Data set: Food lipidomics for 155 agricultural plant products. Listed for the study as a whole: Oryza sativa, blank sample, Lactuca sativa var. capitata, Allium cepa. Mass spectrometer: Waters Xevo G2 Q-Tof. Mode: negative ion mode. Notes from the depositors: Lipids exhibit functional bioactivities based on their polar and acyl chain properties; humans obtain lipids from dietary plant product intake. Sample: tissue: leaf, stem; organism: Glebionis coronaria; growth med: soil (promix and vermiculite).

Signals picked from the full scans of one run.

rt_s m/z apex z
622 753.417 2.4e2 -
622 670.462 1.8e2 -
622 694.459 4.3e2 -
622 195.813 1.8e2 -
622 146.963 2.2e2 -
623 769.443 3.1e2 -
623 1080.928 1.8e2 -
623 158.976 4.2e2 -
623 106.038 1.5e2 -
623 697.474 4.1e2 -
623 734.469 2.2e2 -
623 182.830 1.8e2 -
623 938.533 2.3e2 -
624 124.050 1.5e2 -
624 195.809 3.8e2 -
624 231.934 2.3e2 -
624 673.478 1.8e2 -
625 127.051 2.4e2 -
625 219.848 2.1e2 -
625 123.060 1.9e2 -
625 1079.928 1.7e2 -
625 1080.917 2.9e2 -
625 139.008 1.7e2 -
625 693.444 5.5e2 -
625 697.474 3.1e2 -
626 142.884 5.3e2 -
626 144.881 2.6e2 -
626 320.708 2.2e2 -
626 937.536 4.1e2 -
626 137.032 1.6e2 -
626 158.974 4.8e2 -
626 756.451 1.9e2 -
627 136.050 2.9e2 -
627 226.903 1.5e2 -
627 694.461 3.5e2 -
627 110.042 1.6e2 -
628 952.509 3.4e2 1
628 124.050 2.1e2 -
628 100.932 6.1e2 -
628 148.048 3.1e2 -
628 130.044 1.7e2 -
628 182.834 1.4e2 -
629 672.458 5.4e2 -
629 951.507 4.9e2 -
629 938.543 2.4e2 -
629 123.057 2.3e2 -
629 195.810 2.0e2 -
629 144.882 3.6e2 -
630 136.052 2.5e2 -
630 322.719 2.3e2 -
630 106.042 2.2e2 -
630 693.452 6.1e2 -
630 669.453 3.2e2 -
630 142.883 2.9e2 -
630 953.510 2.0e2 -
630 791.420 1.7e2 -
631 1080.879 3.6e2 -
631 670.456 4.0e2 -
631 136.047 2.3e2 -
632 669.464 3.4e2 -
632 123.055 2.0e2 -
632 939.541 1.6e2 -
632 756.446 2.1e2 -
632 320.715 1.9e2 -
632 182.840 1.4e2 -
633 485.282 2.7e2 -
633 158.972 4.2e2 -
633 231.927 3.2e2 -
633 197.808 2.9e2 -
633 322.715 2.2e2 -
633 130.035 2.1e2 -
634 952.516 1.6e2 -
634 322.707 2.8e2 -
634 938.540 2.9e2 -
634 697.483 3.8e2 -
634 763.444 1.4e2 -
635 672.472 6.3e2 -
635 694.447 3.9e2 -
635 670.447 2.2e2 -
635 134.033 2.0e2 -
635 160.840 1.6e2 -
635 146.968 1.5e2 -
635 951.525 1.7e2 -
636 696.467 5.7e2 -
636 106.040 3.6e2 -
636 320.714 3.5e2 -
636 100.938 1.5e2 -
636 146.964 1.4e2 -
637 322.708 3.3e2 -
637 939.538 2.6e2 -
637 674.480 1.9e2 -
637 693.461 6.0e2 -
637 951.507 2.8e2 -
637 756.446 1.8e2 -
637 698.482 2.4e2 -
637 322.714 2.2e2 -
638 100.933 5.2e2 -
638 696.477 4.8e2 -
638 142.882 2.1e2 -
638 694.453 2.8e2 -
